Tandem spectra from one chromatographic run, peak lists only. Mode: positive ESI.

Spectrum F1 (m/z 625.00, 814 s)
-----
(618.121, 12)
(617.120, 25)
(443.335, 16)
(380.390, 20)
(355.071, 36)
(298.311, 19)
(282.053, 14)
(281.051, 49)
(280.098, 20)
(279.094, 100)
(267.000, 14)
(201.047, 87)
(133.087, 13)
(100.076, 54)
-----

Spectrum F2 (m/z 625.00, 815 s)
-----
(618.122, 12)
(617.121, 23)
(443.335, 18)
(380.389, 18)
(355.071, 33)
(298.312, 16)
(281.052, 43)
(280.097, 19)
(279.094, 100)
(201.047, 91)
(149.024, 13)
(133.087, 13)
(124.087, 14)
(100.076, 61)
-----

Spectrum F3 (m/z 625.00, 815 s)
-----
(617.120, 18)
(457.352, 12)
(443.336, 20)
(380.388, 13)
(355.071, 27)
(298.313, 13)
(281.052, 36)
(280.099, 18)
(279.094, 100)
(201.047, 96)
(149.024, 14)
(133.087, 14)
(124.087, 15)
(100.076, 69)
-----

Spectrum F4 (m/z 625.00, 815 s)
-----
(617.121, 11)
(553.391, 17)
(549.451, 11)
(457.351, 12)
(443.335, 17)
(355.070, 18)
(281.052, 24)
(280.099, 20)
(279.094, 100)
(201.047, 93)
(149.024, 11)
(133.086, 11)
(124.088, 13)
(100.076, 60)
-----

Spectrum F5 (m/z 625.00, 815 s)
-----
(617.120, 18)
(554.395, 13)
(553.391, 38)
(531.402, 15)
(443.335, 18)
(355.070, 23)
(313.181, 20)
(281.052, 32)
(280.097, 17)
(279.094, 100)
(201.047, 93)
(124.087, 13)
(105.001, 13)
(100.076, 59)
-----

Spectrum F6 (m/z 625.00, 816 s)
-----
(618.119, 18)
(617.120, 32)
(554.395, 20)
(553.390, 68)
(531.403, 22)
(443.335, 19)
(355.071, 40)
(313.181, 36)
(281.051, 50)
(280.098, 20)
(279.094, 100)
(201.047, 98)
(105.001, 27)
(100.076, 61)
-----

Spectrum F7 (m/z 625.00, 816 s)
-----
(619.120, 23)
(618.121, 29)
(617.120, 57)
(554.394, 30)
(553.390, 92)
(531.405, 26)
(355.071, 60)
(313.181, 56)
(297.083, 23)
(281.052, 81)
(279.094, 100)
(201.047, 92)
(105.001, 35)
(100.076, 61)
-----

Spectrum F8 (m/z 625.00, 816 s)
-----
(619.119, 27)
(618.120, 34)
(617.119, 69)
(554.393, 31)
(553.390, 100)
(531.406, 27)
(355.071, 64)
(313.181, 52)
(297.083, 28)
(281.052, 92)
(279.094, 79)
(201.047, 72)
(105.001, 36)
(100.076, 48)
-----

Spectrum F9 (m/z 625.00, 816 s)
-----
(619.119, 28)
(618.120, 39)
(617.119, 71)
(554.394, 28)
(553.391, 81)
(355.071, 72)
(313.181, 47)
(297.083, 30)
(282.053, 26)
(281.052, 100)
(279.094, 66)
(201.047, 72)
(105.001, 31)
(100.076, 41)
-----

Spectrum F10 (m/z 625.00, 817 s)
-----
(619.118, 27)
(618.121, 40)
(617.120, 70)
(553.390, 65)
(356.071, 22)
(355.070, 74)
(313.182, 37)
(297.083, 31)
(282.053, 24)
(281.052, 100)
(279.094, 62)
(201.047, 59)
(105.001, 24)
(100.076, 40)
-----

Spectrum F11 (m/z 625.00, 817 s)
-----
(619.118, 25)
(618.120, 33)
(617.119, 64)
(553.390, 51)
(356.072, 22)
(355.070, 71)
(313.182, 28)
(297.084, 30)
(282.052, 27)
(281.052, 100)
(279.094, 64)
(223.065, 20)
(201.047, 61)
(100.076, 42)
-----

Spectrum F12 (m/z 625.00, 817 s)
-----
(619.117, 25)
(618.121, 35)
(617.119, 63)
(553.390, 41)
(356.071, 22)
(355.070, 81)
(313.181, 22)
(297.083, 34)
(282.053, 26)
(281.052, 100)
(279.094, 92)
(223.064, 22)
(201.047, 89)
(100.076, 64)
-----

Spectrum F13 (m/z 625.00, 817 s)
-----
(618.122, 19)
(617.119, 35)
(553.391, 19)
(443.335, 18)
(356.070, 14)
(355.071, 48)
(297.084, 19)
(282.053, 14)
(281.052, 58)
(280.097, 17)
(279.094, 100)
(223.065, 14)
(201.047, 95)
(100.076, 65)
-----

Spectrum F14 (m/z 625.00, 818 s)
-----
(617.118, 16)
(487.363, 12)
(457.350, 11)
(443.335, 20)
(399.309, 11)
(355.071, 27)
(281.051, 31)
(280.097, 17)
(279.094, 99)
(201.047, 100)
(149.024, 13)
(133.086, 13)
(124.087, 13)
(100.076, 62)
-----

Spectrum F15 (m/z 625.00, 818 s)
-----
(487.359, 12)
(457.350, 14)
(443.333, 21)
(399.309, 11)
(355.070, 16)
(281.052, 18)
(280.098, 17)
(279.094, 100)
(202.050, 12)
(201.047, 91)
(149.024, 15)
(133.086, 13)
(124.088, 16)
(100.076, 64)
-----

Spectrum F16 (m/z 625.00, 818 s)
-----
(569.386, 10)
(487.362, 13)
(457.349, 11)
(443.336, 19)
(399.309, 11)
(355.071, 13)
(280.097, 19)
(279.094, 100)
(202.050, 10)
(201.047, 95)
(149.024, 18)
(133.087, 14)
(124.087, 13)
(100.076, 65)
-----

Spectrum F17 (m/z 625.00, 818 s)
-----
(569.384, 14)
(487.361, 12)
(457.350, 13)
(443.335, 21)
(429.320, 10)
(355.071, 11)
(280.098, 18)
(279.094, 100)
(202.050, 10)
(201.047, 97)
(149.024, 16)
(133.087, 14)
(124.087, 15)
(100.076, 64)
-----

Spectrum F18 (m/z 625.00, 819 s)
-----
(569.387, 12)
(487.362, 12)
(457.352, 13)
(443.335, 20)
(355.071, 13)
(281.052, 11)
(280.097, 16)
(279.094, 100)
(202.050, 10)
(201.047, 89)
(149.023, 15)
(133.086, 14)
(124.087, 13)
(100.076, 60)
-----

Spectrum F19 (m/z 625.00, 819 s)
-----
(487.362, 14)
(443.334, 21)
(399.308, 13)
(355.071, 18)
(281.051, 22)
(280.097, 18)
(279.094, 100)
(202.050, 13)
(201.047, 98)
(149.024, 16)
(133.087, 15)
(124.088, 15)
(100.076, 63)
(98.985, 10)
-----

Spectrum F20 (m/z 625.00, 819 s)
-----
(617.121, 14)
(487.361, 13)
(443.336, 21)
(356.072, 13)
(355.071, 41)
(297.086, 12)
(281.052, 42)
(280.098, 19)
(279.094, 100)
(201.047, 98)
(149.024, 14)
(133.087, 12)
(124.087, 14)
(100.076, 64)
-----

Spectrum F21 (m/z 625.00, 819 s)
-----
(617.119, 30)
(443.333, 21)
(371.102, 15)
(356.071, 21)
(355.070, 64)
(297.083, 25)
(282.051, 18)
(281.051, 77)
(280.096, 18)
(279.093, 100)
(223.064, 24)
(201.047, 94)
(124.087, 16)
(100.076, 62)
-----

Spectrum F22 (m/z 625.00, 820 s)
-----
(618.122, 22)
(617.120, 41)
(443.334, 17)
(371.101, 17)
(356.071, 25)
(355.070, 86)
(297.083, 32)
(282.052, 25)
(281.052, 100)
(279.094, 86)
(267.000, 18)
(223.064, 33)
(201.047, 77)
(100.076, 51)
-----

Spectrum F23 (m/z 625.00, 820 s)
-----
(619.118, 17)
(618.120, 23)
(617.119, 41)
(371.101, 17)
(356.072, 28)
(355.070, 82)
(297.083, 34)
(282.052, 26)
(281.052, 100)
(279.094, 64)
(267.001, 17)
(223.064, 31)
(201.047, 58)
(100.076, 34)
-----

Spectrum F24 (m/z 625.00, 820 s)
-----
(619.117, 18)
(618.120, 24)
(617.120, 43)
(371.102, 17)
(357.068, 16)
(356.071, 26)
(355.071, 82)
(297.083, 32)
(282.052, 27)
(281.052, 100)
(279.094, 44)
(223.065, 31)
(201.047, 42)
(100.076, 28)
-----

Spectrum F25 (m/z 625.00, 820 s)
-----
(619.119, 18)
(618.120, 24)
(617.120, 46)
(371.102, 19)
(357.069, 17)
(356.071, 27)
(355.071, 86)
(297.084, 33)
(282.053, 27)
(281.052, 100)
(279.094, 49)
(223.065, 33)
(201.047, 45)
(100.076, 28)
-----

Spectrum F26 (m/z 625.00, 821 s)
-----
(618.119, 21)
(617.120, 42)
(371.102, 24)
(357.068, 17)
(356.071, 27)
(355.071, 84)
(297.083, 30)
(282.052, 26)
(281.052, 100)
(279.094, 53)
(267.001, 16)
(223.064, 31)
(201.047, 49)
(100.076, 33)
-----

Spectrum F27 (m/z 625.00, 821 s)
-----
(618.122, 19)
(617.119, 39)
(371.101, 40)
(357.069, 19)
(356.070, 28)
(355.070, 88)
(297.083, 31)
(282.052, 25)
(281.051, 100)
(279.094, 70)
(223.064, 32)
(207.033, 18)
(201.047, 70)
(100.076, 45)
-----

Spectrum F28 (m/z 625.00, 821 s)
-----
(617.120, 24)
(445.121, 26)
(429.089, 27)
(371.102, 71)
(356.071, 29)
(355.070, 90)
(297.083, 28)
(282.052, 25)
(281.052, 100)
(279.094, 86)
(267.000, 22)
(223.064, 30)
(201.046, 78)
(100.076, 55)
-----

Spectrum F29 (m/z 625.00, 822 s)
-----
(445.121, 41)
(429.089, 43)
(372.103, 33)
(371.101, 90)
(356.071, 32)
(355.070, 95)
(341.018, 34)
(297.083, 24)
(281.051, 100)
(279.094, 96)
(267.000, 26)
(223.064, 25)
(201.047, 87)
(100.076, 53)
-----

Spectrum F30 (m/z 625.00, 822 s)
-----
(503.108, 27)
(445.121, 45)
(429.089, 43)
(372.103, 34)
(371.102, 100)
(356.071, 26)
(355.071, 85)
(341.018, 34)
(282.053, 23)
(281.052, 90)
(279.094, 79)
(223.065, 23)
(201.047, 68)
(100.076, 46)
-----

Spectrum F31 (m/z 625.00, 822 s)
-----
(503.108, 27)
(445.121, 43)
(429.089, 45)
(373.100, 21)
(372.103, 32)
(371.102, 100)
(356.071, 26)
(355.071, 81)
(341.019, 35)
(281.052, 82)
(279.094, 65)
(267.001, 22)
(201.047, 58)
(100.076, 37)
-----

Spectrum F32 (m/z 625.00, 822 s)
-----
(503.108, 26)
(445.121, 42)
(429.089, 42)
(373.101, 20)
(372.102, 31)
(371.102, 100)
(356.071, 24)
(355.071, 78)
(341.018, 34)
(281.052, 78)
(279.094, 57)
(223.065, 21)
(201.047, 51)
(100.076, 37)
-----

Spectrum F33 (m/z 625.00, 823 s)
-----
(503.110, 28)
(445.121, 44)
(429.090, 48)
(373.102, 23)
(372.103, 34)
(371.102, 100)
(356.072, 22)
(355.071, 79)
(341.018, 33)
(282.054, 22)
(281.052, 83)
(279.095, 62)
(201.047, 59)
(100.076, 40)
-----

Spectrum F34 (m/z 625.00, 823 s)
-----
(503.109, 27)
(445.121, 42)
(429.089, 45)
(373.101, 21)
(372.103, 31)
(371.102, 100)
(356.071, 24)
(355.071, 79)
(341.019, 35)
(281.052, 75)
(279.094, 74)
(267.000, 22)
(201.047, 67)
(100.076, 48)
-----

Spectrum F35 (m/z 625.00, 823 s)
-----
(503.109, 25)
(445.120, 43)
(443.335, 22)
(429.089, 42)
(372.102, 33)
(371.102, 100)
(356.072, 26)
(355.070, 76)
(341.019, 35)
(281.052, 75)
(279.094, 90)
(267.001, 20)
(201.047, 89)
(100.076, 58)
-----

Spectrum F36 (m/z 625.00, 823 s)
-----
(503.109, 20)
(445.121, 34)
(443.336, 32)
(429.090, 33)
(372.103, 28)
(371.102, 81)
(356.073, 24)
(355.070, 65)
(341.019, 26)
(281.052, 63)
(279.094, 100)
(201.047, 97)
(124.087, 19)
(100.076, 73)
-----

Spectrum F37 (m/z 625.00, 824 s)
-----
(541.446, 15)
(487.361, 13)
(445.121, 19)
(443.336, 21)
(429.089, 21)
(372.103, 14)
(371.102, 43)
(355.070, 35)
(281.052, 31)
(280.098, 17)
(279.094, 100)
(201.047, 86)
(124.088, 17)
(100.077, 56)
-----

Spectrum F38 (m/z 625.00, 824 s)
-----
(541.446, 21)
(487.363, 13)
(457.351, 16)
(443.335, 23)
(429.090, 14)
(399.308, 14)
(371.102, 29)
(355.070, 25)
(281.052, 19)
(280.098, 20)
(279.094, 99)
(201.047, 100)
(124.087, 16)
(100.076, 59)
-----

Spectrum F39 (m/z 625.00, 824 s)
-----
(541.445, 22)
(487.361, 15)
(457.350, 12)
(443.334, 24)
(399.309, 14)
(371.102, 19)
(355.071, 17)
(281.052, 13)
(280.098, 16)
(279.094, 100)
(201.047, 93)
(133.086, 13)
(124.087, 16)
(100.076, 62)
-----

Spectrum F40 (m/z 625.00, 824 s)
-----
(607.490, 12)
(541.445, 22)
(487.362, 13)
(457.351, 12)
(443.334, 23)
(399.308, 12)
(371.102, 12)
(355.071, 12)
(280.098, 18)
(279.094, 100)
(201.047, 91)
(133.086, 11)
(124.087, 15)
(100.076, 57)
-----

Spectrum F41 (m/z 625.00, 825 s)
-----
(605.474, 13)
(541.444, 19)
(487.361, 13)
(457.350, 16)
(443.334, 25)
(429.319, 11)
(399.308, 12)
(355.071, 11)
(280.096, 18)
(279.094, 100)
(201.047, 89)
(133.088, 13)
(124.087, 17)
(100.076, 56)
-----

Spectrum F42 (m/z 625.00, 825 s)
-----
(607.490, 11)
(605.475, 18)
(541.445, 20)
(487.362, 15)
(457.349, 14)
(443.335, 22)
(355.071, 12)
(280.098, 17)
(279.094, 100)
(202.052, 12)
(201.047, 97)
(133.086, 14)
(124.087, 17)
(100.076, 58)
-----

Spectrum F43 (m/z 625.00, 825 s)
-----
(607.489, 11)
(605.475, 18)
(541.445, 14)
(487.360, 12)
(457.352, 11)
(443.334, 21)
(399.310, 12)
(280.097, 17)
(279.094, 100)
(202.051, 11)
(201.047, 85)
(133.086, 10)
(124.088, 15)
(100.076, 48)
-----

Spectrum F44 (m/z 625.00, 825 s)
-----
(607.490, 12)
(605.476, 25)
(541.444, 18)
(487.362, 16)
(457.352, 16)
(443.335, 25)
(429.319, 12)
(399.309, 12)
(280.098, 19)
(279.094, 100)
(201.047, 94)
(133.087, 13)
(124.087, 19)
(100.076, 56)
-----

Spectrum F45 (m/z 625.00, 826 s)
-----
(607.489, 12)
(605.476, 24)
(541.444, 12)
(487.360, 14)
(457.350, 13)
(443.334, 22)
(429.318, 10)
(413.324, 10)
(280.097, 19)
(279.094, 100)
(201.047, 95)
(133.086, 12)
(124.087, 18)
(100.076, 55)
-----

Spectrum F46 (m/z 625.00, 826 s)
-----
(607.491, 14)
(605.474, 25)
(541.445, 11)
(497.419, 12)
(487.360, 14)
(457.350, 15)
(443.334, 24)
(429.319, 11)
(399.311, 14)
(280.098, 16)
(279.094, 100)
(201.047, 91)
(124.087, 20)
(100.076, 56)
-----

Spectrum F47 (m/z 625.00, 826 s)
-----
(607.491, 13)
(605.475, 24)
(541.444, 11)
(487.361, 12)
(457.351, 12)
(443.334, 24)
(429.319, 11)
(399.309, 13)
(280.097, 18)
(279.094, 100)
(201.047, 90)
(133.086, 11)
(124.087, 17)
(100.076, 53)
-----

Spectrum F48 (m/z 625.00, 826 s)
-----
(607.490, 13)
(605.475, 21)
(497.419, 10)
(487.362, 12)
(457.348, 11)
(443.335, 19)
(429.319, 11)
(399.308, 10)
(280.098, 17)
(279.094, 100)
(201.047, 93)
(133.087, 10)
(124.087, 15)
(100.076, 49)
-----

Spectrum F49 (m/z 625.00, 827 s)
-----
(607.492, 15)
(605.477, 24)
(497.418, 14)
(487.362, 13)
(457.351, 15)
(443.334, 21)
(413.326, 12)
(280.098, 17)
(279.094, 100)
(202.050, 12)
(201.047, 93)
(133.086, 12)
(124.087, 17)
(100.076, 56)
-----

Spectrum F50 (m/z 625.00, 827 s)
-----
(607.490, 17)
(605.476, 25)
(497.418, 15)
(487.363, 15)
(457.351, 14)
(443.335, 29)
(429.318, 14)
(399.310, 15)
(280.098, 20)
(279.095, 100)
(201.047, 96)
(133.087, 13)
(124.087, 21)
(100.076, 62)
-----

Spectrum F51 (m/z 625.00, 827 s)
-----
(607.491, 15)
(605.476, 22)
(497.419, 12)
(487.362, 14)
(457.350, 14)
(443.335, 26)
(413.325, 11)
(399.310, 14)
(280.097, 19)
(279.094, 100)
(201.047, 92)
(133.087, 12)
(124.088, 19)
(100.076, 58)
-----

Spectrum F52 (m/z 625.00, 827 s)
-----
(607.491, 15)
(605.475, 21)
(497.418, 14)
(487.361, 16)
(457.350, 14)
(443.334, 23)
(429.321, 13)
(399.308, 12)
(280.097, 17)
(279.094, 97)
(201.047, 100)
(133.086, 13)
(124.087, 16)
(100.076, 55)
-----

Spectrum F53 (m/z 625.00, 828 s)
-----
(611.423, 11)
(607.490, 13)
(605.476, 24)
(487.361, 15)
(457.352, 14)
(443.335, 24)
(399.308, 14)
(368.389, 14)
(280.097, 17)
(279.094, 100)
(201.047, 93)
(133.086, 13)
(124.087, 20)
(100.076, 60)
-----

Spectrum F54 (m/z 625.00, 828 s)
-----
(605.476, 29)
(487.360, 14)
(457.349, 14)
(443.335, 24)
(429.319, 11)
(413.325, 11)
(399.309, 12)
(368.390, 20)
(280.097, 18)
(279.094, 100)
(201.047, 96)
(133.086, 11)
(124.087, 20)
(100.076, 53)
-----

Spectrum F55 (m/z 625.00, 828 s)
-----
(607.490, 11)
(606.480, 12)
(605.475, 35)
(487.363, 14)
(457.350, 13)
(443.334, 23)
(429.319, 14)
(399.308, 13)
(368.390, 23)
(280.098, 18)
(279.094, 100)
(201.047, 95)
(124.087, 16)
(100.076, 54)
-----

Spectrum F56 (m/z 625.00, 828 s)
-----
(606.479, 14)
(605.474, 40)
(487.361, 13)
(457.350, 14)
(443.334, 23)
(429.319, 12)
(399.308, 12)
(368.389, 25)
(280.098, 17)
(279.094, 100)
(202.051, 11)
(201.047, 98)
(124.088, 19)
(100.076, 53)
-----

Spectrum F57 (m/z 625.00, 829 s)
-----
(606.480, 15)
(605.475, 49)
(487.362, 16)
(457.352, 14)
(443.335, 24)
(399.307, 12)
(368.389, 21)
(280.097, 17)
(279.094, 100)
(210.150, 13)
(201.047, 90)
(133.086, 13)
(124.087, 19)
(100.076, 56)
-----

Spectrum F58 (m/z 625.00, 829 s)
-----
(606.479, 18)
(605.475, 56)
(502.423, 17)
(487.363, 19)
(457.350, 15)
(443.335, 27)
(399.309, 15)
(368.389, 19)
(280.098, 18)
(279.094, 100)
(210.150, 18)
(201.047, 93)
(124.087, 21)
(100.076, 62)
-----

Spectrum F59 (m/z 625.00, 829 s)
-----
(606.479, 18)
(605.476, 57)
(502.425, 24)
(487.361, 16)
(457.349, 16)
(443.335, 29)
(368.391, 19)
(280.097, 15)
(279.094, 100)
(210.149, 30)
(201.047, 95)
(133.086, 14)
(124.087, 21)
(100.076, 64)
-----

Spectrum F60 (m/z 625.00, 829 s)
-----
(606.480, 16)
(605.475, 48)
(502.424, 23)
(487.361, 15)
(457.350, 14)
(443.334, 24)
(429.318, 12)
(368.389, 16)
(280.097, 17)
(279.094, 100)
(210.149, 25)
(201.047, 89)
(124.088, 19)
(100.076, 56)
-----

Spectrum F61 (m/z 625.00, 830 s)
-----
(606.478, 16)
(605.474, 49)
(502.424, 22)
(487.361, 14)
(443.334, 25)
(429.320, 13)
(399.309, 13)
(368.389, 23)
(280.097, 15)
(279.094, 100)
(210.150, 26)
(201.047, 87)
(124.087, 19)
(100.076, 55)
-----

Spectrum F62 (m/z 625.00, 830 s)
-----
(606.478, 13)
(605.476, 38)
(502.425, 16)
(487.361, 13)
(457.350, 13)
(443.334, 22)
(429.319, 12)
(368.389, 28)
(280.097, 17)
(279.094, 100)
(210.149, 18)
(201.047, 94)
(124.087, 17)
(100.076, 52)
-----

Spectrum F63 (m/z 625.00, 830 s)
-----
(605.475, 41)
(487.360, 18)
(457.349, 16)
(443.334, 28)
(429.319, 14)
(413.324, 13)
(399.309, 15)
(368.389, 50)
(280.097, 17)
(279.094, 100)
(210.149, 15)
(201.047, 91)
(124.087, 19)
(100.076, 59)
-----

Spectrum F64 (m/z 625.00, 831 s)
-----
(606.479, 14)
(605.475, 36)
(487.360, 19)
(457.349, 15)
(443.334, 31)
(429.319, 15)
(399.308, 17)
(369.393, 13)
(368.389, 68)
(280.097, 15)
(279.094, 100)
(201.047, 94)
(124.087, 22)
(100.076, 59)
-----

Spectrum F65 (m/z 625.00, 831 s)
-----
(605.475, 36)
(487.359, 17)
(457.351, 15)
(443.334, 28)
(399.309, 16)
(394.404, 20)
(369.392, 18)
(368.389, 69)
(312.327, 18)
(280.097, 18)
(279.093, 100)
(201.047, 97)
(124.088, 25)
(100.076, 60)
-----

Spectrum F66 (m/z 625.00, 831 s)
-----
(605.475, 24)
(487.361, 17)
(457.350, 14)
(443.335, 24)
(429.319, 12)
(399.309, 12)
(394.405, 28)
(368.389, 52)
(312.326, 20)
(280.098, 19)
(279.093, 100)
(201.047, 97)
(124.087, 19)
(100.076, 50)
-----

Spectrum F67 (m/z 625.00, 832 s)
-----
(605.475, 25)
(487.362, 18)
(457.351, 16)
(443.334, 28)
(429.320, 15)
(399.308, 16)
(394.404, 29)
(368.389, 42)
(312.327, 21)
(280.097, 17)
(279.094, 99)
(201.047, 100)
(124.087, 22)
(100.076, 59)
-----

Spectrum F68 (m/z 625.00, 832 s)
-----
(605.474, 23)
(487.360, 17)
(457.351, 13)
(443.334, 27)
(399.308, 15)
(394.404, 20)
(368.390, 26)
(312.328, 17)
(280.097, 18)
(279.094, 100)
(201.047, 91)
(133.087, 13)
(124.087, 21)
(100.076, 50)
-----

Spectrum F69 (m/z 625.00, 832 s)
-----
(605.475, 26)
(487.362, 19)
(457.350, 13)
(443.334, 28)
(429.319, 13)
(399.309, 14)
(394.405, 17)
(368.387, 14)
(280.098, 20)
(279.094, 99)
(201.047, 100)
(133.086, 13)
(124.087, 23)
(100.076, 55)
-----

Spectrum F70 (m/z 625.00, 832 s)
-----
(605.475, 23)
(531.388, 11)
(487.361, 16)
(457.351, 13)
(443.333, 26)
(429.318, 12)
(413.324, 10)
(399.308, 12)
(280.097, 17)
(279.094, 100)
(202.051, 10)
(201.047, 90)
(124.087, 19)
(100.076, 48)
-----

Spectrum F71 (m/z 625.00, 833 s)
-----
(605.476, 23)
(487.362, 19)
(473.345, 12)
(457.350, 15)
(443.335, 29)
(429.318, 13)
(413.324, 12)
(399.308, 15)
(280.097, 19)
(279.094, 100)
(202.050, 12)
(201.047, 93)
(124.087, 18)
(100.076, 56)
-----

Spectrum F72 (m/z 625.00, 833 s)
-----
(605.476, 23)
(487.361, 18)
(473.346, 11)
(457.351, 15)
(443.335, 26)
(429.318, 12)
(413.323, 10)
(399.309, 14)
(280.097, 19)
(279.094, 100)
(202.050, 11)
(201.047, 99)
(124.087, 21)
(100.076, 49)
-----

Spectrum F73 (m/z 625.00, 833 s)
-----
(623.387, 12)
(605.476, 24)
(531.389, 12)
(487.360, 18)
(457.351, 16)
(443.335, 29)
(429.320, 15)
(413.324, 12)
(399.309, 15)
(280.097, 18)
(279.094, 100)
(201.047, 95)
(124.087, 22)
(100.076, 53)
-----

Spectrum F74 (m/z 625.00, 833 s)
-----
(623.388, 18)
(605.476, 21)
(487.361, 17)
(457.351, 17)
(443.335, 27)
(429.320, 13)
(413.323, 11)
(399.308, 12)
(280.099, 19)
(279.094, 100)
(201.047, 100)
(133.087, 11)
(124.087, 22)
(100.076, 51)
-----

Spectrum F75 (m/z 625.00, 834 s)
-----
(623.386, 23)
(605.474, 20)
(567.323, 12)
(487.360, 17)
(457.349, 15)
(443.334, 29)
(429.318, 14)
(413.323, 13)
(399.309, 15)
(280.097, 18)
(279.094, 100)
(201.047, 82)
(124.088, 23)
(100.076, 50)
-----

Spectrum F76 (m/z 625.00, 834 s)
-----
(623.386, 27)
(605.474, 19)
(567.324, 12)
(487.361, 17)
(457.351, 16)
(443.334, 30)
(429.319, 12)
(413.323, 11)
(399.309, 17)
(280.097, 18)
(279.094, 100)
(201.047, 96)
(124.087, 20)
(100.076, 52)
-----

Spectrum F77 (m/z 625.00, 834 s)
-----
(623.386, 30)
(605.476, 24)
(567.325, 15)
(487.362, 17)
(457.352, 16)
(443.335, 28)
(429.320, 12)
(399.308, 15)
(280.097, 15)
(279.094, 100)
(201.047, 96)
(133.087, 11)
(124.088, 21)
(100.076, 48)
-----

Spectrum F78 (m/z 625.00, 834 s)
-----
(623.386, 29)
(605.475, 23)
(567.324, 14)
(487.362, 19)
(473.348, 13)
(457.350, 15)
(443.335, 30)
(413.325, 13)
(399.309, 15)
(280.097, 16)
(279.094, 100)
(201.047, 89)
(124.087, 23)
(100.076, 56)
-----

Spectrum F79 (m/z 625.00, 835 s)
-----
(623.388, 23)
(605.474, 25)
(531.387, 11)
(487.362, 19)
(457.351, 16)
(443.335, 28)
(429.320, 14)
(413.325, 12)
(399.309, 17)
(280.098, 17)
(279.094, 100)
(201.047, 87)
(124.087, 23)
(100.076, 48)
-----

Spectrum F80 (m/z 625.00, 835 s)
-----
(623.388, 17)
(605.474, 24)
(487.361, 16)
(457.351, 14)
(443.333, 26)
(429.319, 12)
(413.325, 10)
(399.308, 13)
(280.097, 17)
(279.094, 100)
(202.050, 10)
(201.047, 88)
(124.088, 18)
(100.076, 47)
-----

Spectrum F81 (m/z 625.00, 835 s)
-----
(623.386, 11)
(605.476, 30)
(531.387, 11)
(487.362, 18)
(457.350, 16)
(443.335, 30)
(429.318, 13)
(413.324, 12)
(399.308, 16)
(280.098, 19)
(279.094, 100)
(201.047, 91)
(124.088, 25)
(100.076, 53)
-----

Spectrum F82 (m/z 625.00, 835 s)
-----
(605.476, 25)
(550.631, 9)
(531.385, 11)
(487.359, 15)
(457.349, 14)
(443.334, 28)
(429.319, 13)
(413.324, 12)
(399.308, 14)
(280.097, 16)
(279.094, 100)
(201.047, 92)
(124.087, 21)
(100.076, 43)
-----

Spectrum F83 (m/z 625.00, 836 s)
-----
(605.477, 26)
(487.362, 17)
(457.351, 15)
(443.335, 27)
(429.318, 12)
(413.324, 14)
(399.309, 16)
(280.097, 17)
(279.094, 100)
(202.051, 10)
(201.047, 90)
(133.086, 10)
(124.087, 24)
(100.076, 46)
-----

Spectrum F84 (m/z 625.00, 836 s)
-----
(605.478, 20)
(487.362, 17)
(473.345, 10)
(457.351, 17)
(443.334, 29)
(429.318, 11)
(413.325, 14)
(399.309, 15)
(280.097, 17)
(279.094, 100)
(202.052, 12)
(201.047, 94)
(124.087, 23)
(100.076, 52)
-----

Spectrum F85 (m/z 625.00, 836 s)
-----
(605.476, 18)
(531.388, 11)
(501.377, 10)
(487.363, 17)
(457.351, 17)
(443.334, 26)
(429.318, 14)
(413.324, 11)
(399.309, 15)
(280.098, 19)
(279.094, 100)
(201.047, 94)
(124.088, 23)
(100.076, 50)
-----

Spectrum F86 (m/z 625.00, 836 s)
-----
(605.475, 19)
(531.387, 11)
(487.361, 18)
(457.352, 16)
(443.334, 30)
(429.319, 13)
(413.325, 14)
(399.309, 15)
(280.098, 19)
(279.094, 98)
(201.047, 100)
(133.087, 11)
(124.087, 25)
(100.076, 52)
-----

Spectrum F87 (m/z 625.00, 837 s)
-----
(605.477, 17)
(531.387, 11)
(487.360, 17)
(473.347, 12)
(457.350, 17)
(443.334, 27)
(429.318, 14)
(413.324, 13)
(399.309, 15)
(280.098, 19)
(279.094, 100)
(201.047, 90)
(124.087, 24)
(100.077, 51)
-----

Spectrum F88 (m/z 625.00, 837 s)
-----
(605.475, 19)
(487.361, 16)
(473.344, 9)
(457.351, 14)
(443.333, 25)
(429.317, 11)
(413.323, 12)
(399.309, 13)
(280.096, 17)
(279.094, 100)
(202.051, 12)
(201.047, 90)
(124.087, 19)
(100.076, 42)
-----

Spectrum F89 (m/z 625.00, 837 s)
-----
(605.476, 22)
(487.362, 16)
(457.350, 15)
(443.335, 28)
(429.321, 11)
(413.324, 12)
(399.309, 15)
(280.097, 14)
(279.094, 100)
(202.051, 10)
(201.047, 94)
(133.086, 9)
(124.088, 23)
(100.076, 41)
-----

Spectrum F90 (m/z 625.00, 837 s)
-----
(605.475, 29)
(531.388, 12)
(501.380, 10)
(487.360, 19)
(457.351, 18)
(443.334, 26)
(429.320, 13)
(413.324, 14)
(399.308, 16)
(280.097, 18)
(279.094, 100)
(201.047, 93)
(124.087, 25)
(100.076, 47)
-----

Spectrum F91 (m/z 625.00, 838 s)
-----
(605.475, 28)
(599.486, 11)
(531.388, 11)
(487.360, 20)
(457.352, 15)
(443.334, 28)
(429.318, 12)
(413.323, 12)
(399.310, 14)
(280.097, 15)
(279.094, 100)
(201.047, 88)
(124.087, 25)
(100.076, 48)
-----

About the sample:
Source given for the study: cover crops
Study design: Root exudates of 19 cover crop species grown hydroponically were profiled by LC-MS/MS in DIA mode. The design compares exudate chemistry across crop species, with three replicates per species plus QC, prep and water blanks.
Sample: material: root exudate; setting: hydroponic; method: UPLC T3 column, positive mode, Q-TOF DIA
Title: CoverCrop RootExudates LCMS/MS DIA
